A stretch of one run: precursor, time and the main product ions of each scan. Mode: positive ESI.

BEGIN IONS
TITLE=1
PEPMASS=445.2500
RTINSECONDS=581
427.372 100
429.194 98
400.313 24
426.473 21
385.329 19
387.370 19
371.343 19
428.363 18
399.328 17
413.397 16
END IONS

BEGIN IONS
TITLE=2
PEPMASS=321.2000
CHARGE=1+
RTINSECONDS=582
245.225 100
303.330 22
291.297 12
245.865 12
289.276 6
263.308 3
155.175 2
302.273 2
304.318 2
123.093 2
END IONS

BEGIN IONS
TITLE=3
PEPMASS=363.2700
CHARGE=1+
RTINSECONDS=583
303.332 100
345.383 88
209.240 85
291.324 53
346.408 19
289.340 15
305.309 15
247.221 14
307.267 13
331.322 11
END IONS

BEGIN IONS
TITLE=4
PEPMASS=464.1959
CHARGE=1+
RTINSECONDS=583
447.296 100
446.452 28
390.354 20
376.379 17
407.219 12
408.208 12
406.345 11
391.380 7
404.458 7
419.326 6
END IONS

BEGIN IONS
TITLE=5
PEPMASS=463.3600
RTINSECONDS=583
407.102 100
446.178 62
376.259 32
390.274 28
351.039 17
275.007 16
91.054 8
418.307 6
123.081 3
138.126 3
END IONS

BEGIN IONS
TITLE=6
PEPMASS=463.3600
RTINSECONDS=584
407.283 100
446.368 50
445.462 34
390.446 27
405.422 13
418.425 10
431.439 7
403.424 6
387.473 4
417.437 4
END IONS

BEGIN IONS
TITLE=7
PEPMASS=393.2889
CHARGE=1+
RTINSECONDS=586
376.340 100
140.152 29
375.371 25
374.360 13
376.990 7
309.266 2
333.319 2
308.285 2
337.249 2
335.399 2
END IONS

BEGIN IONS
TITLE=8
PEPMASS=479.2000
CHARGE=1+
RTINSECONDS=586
479.196 100
423.134 58
193.062 31
163.052 17
179.047 15
447.170 5
161.036 5
367.071 4
102.128 4
369.182 3
END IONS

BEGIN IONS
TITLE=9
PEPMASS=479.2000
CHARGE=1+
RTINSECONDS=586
423.297 100
447.366 20
434.446 14
461.463 8
367.252 5
460.488 4
391.468 4
462.429 3
424.132 3
193.197 2
END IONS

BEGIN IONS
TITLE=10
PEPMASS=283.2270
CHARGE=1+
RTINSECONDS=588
161.060 100
265.122 87
227.083 45
265.215 15
133.065 11
119.049 10
109.101 7
237.091 7
241.099 6
105.034 6
END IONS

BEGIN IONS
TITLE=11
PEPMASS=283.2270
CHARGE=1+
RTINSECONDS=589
265.272 100
161.101 39
265.991 14
227.195 14
237.262 5
219.230 3
223.248 3
151.114 2
END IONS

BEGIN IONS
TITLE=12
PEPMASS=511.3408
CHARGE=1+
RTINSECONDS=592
412.351 100
410.339 47
493.498 26
453.420 18
411.376 15
451.419 14
466.386 11
435.478 7
479.370 7
409.457 7
END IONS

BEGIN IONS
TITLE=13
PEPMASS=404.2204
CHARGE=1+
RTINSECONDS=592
376.259 100
292.202 17
302.187 12
386.268 4
386.254 4
320.196 3
320.160 3
251.161 2
END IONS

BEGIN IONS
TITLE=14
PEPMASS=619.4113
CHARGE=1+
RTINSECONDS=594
210.219 100
138.068 25
506.519 12
601.454 9
507.492 9
561.498 5
211.079 5
543.472 4
587.524 4
153.118 4
END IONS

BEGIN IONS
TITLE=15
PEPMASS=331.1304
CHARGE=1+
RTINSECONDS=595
275.233 100
175.119 63
313.365 40
231.210 40
227.201 10
274.319 10
83.119 9
209.176 7
273.275 6
314.253 6
END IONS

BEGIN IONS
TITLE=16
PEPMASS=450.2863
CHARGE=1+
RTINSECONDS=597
433.408 100
405.408 26
404.487 6
377.408 5
387.407 3
434.081 2
END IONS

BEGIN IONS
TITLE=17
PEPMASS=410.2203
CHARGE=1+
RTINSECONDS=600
392.408 100
336.277 34
327.299 26
393.377 22
391.345 17
332.686 13
140.070 12
352.424 10
378.298 10
374.398 8
END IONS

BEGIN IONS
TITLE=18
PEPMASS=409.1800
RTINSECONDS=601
391.372 100
392.335 45
390.424 34
140.067 19
349.337 15
306.317 12
377.322 11
307.265 10
351.400 10
373.396 9
END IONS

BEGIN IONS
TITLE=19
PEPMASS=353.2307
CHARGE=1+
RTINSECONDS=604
269.268 100
321.356 61
251.267 18
293.268 12
289.309 11
171.128 11
239.230 8
336.374 8
271.328 7
119.017 6
END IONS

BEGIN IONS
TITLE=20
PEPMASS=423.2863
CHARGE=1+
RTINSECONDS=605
350.332 100
378.424 48
96.112 46
377.447 28
405.444 27
169.155 27
321.302 8
195.245 8
351.053 7
310.348 6
END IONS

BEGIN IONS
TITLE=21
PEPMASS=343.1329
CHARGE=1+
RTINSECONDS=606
223.186 100
105.060 50
221.143 23
325.292 12
227.216 2
326.288 2
END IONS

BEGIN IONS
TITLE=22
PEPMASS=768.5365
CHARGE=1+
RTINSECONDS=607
467.504 100
585.545 61
385.382 54
302.284 6
750.649 5
670.707 5
485.513 4
707.676 4
468.420 3
724.713 2
END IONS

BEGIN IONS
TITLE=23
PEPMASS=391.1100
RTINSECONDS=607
391.107 100
306.181 25
335.044 17
289.155 9
372.229 6
307.185 5
161.036 4
288.171 3
373.231 3
292.202 2
END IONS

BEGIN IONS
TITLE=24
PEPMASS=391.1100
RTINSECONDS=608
373.321 100
372.344 65
289.225 58
306.276 41
335.140 40
334.257 22
288.256 22
307.230 17
290.218 17
333.302 15
END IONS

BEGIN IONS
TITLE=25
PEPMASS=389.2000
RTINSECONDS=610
333.136 100
332.134 30
105.033 6
331.129 4
232.081 4
277.073 3
106.037 3
140.143 3
222.098 3
175.012 2
END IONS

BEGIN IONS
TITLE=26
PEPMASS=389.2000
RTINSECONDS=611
333.243 100
332.230 63
222.163 15
331.260 12
221.155 10
371.357 6
298.197 5
370.340 2
326.217 2
344.229 2
END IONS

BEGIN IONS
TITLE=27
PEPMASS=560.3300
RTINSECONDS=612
174.154 100
542.510 92
156.179 56
541.731 14
448.511 13
502.464 12
387.271 11
543.490 11
174.814 11
423.284 10
END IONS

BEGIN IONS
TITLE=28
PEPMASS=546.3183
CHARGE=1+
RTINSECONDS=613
528.492 100
160.169 77
142.139 35
529.476 18
483.314 10
486.485 10
501.543 9
527.713 8
514.566 8
470.489 7
END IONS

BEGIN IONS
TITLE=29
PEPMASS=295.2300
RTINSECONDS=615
149.169 100
259.327 41
239.250 23
241.248 10
177.162 8
235.266 8
249.284 7
109.133 7
123.154 6
209.241 6
END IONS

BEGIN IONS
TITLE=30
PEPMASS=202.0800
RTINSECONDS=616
185.087 100
142.093 65
161.055 30
159.194 25
183.207 22
160.184 21
143.079 17
156.200 15
139.884 13
157.085 8
END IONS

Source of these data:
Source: Homo sapiens
Acquired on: LTQ Orbitrap Velos
Method: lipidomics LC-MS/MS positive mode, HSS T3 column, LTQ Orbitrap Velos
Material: primary human airway epithelial cells
Treatment: mock infection
Time: 48 h
Project: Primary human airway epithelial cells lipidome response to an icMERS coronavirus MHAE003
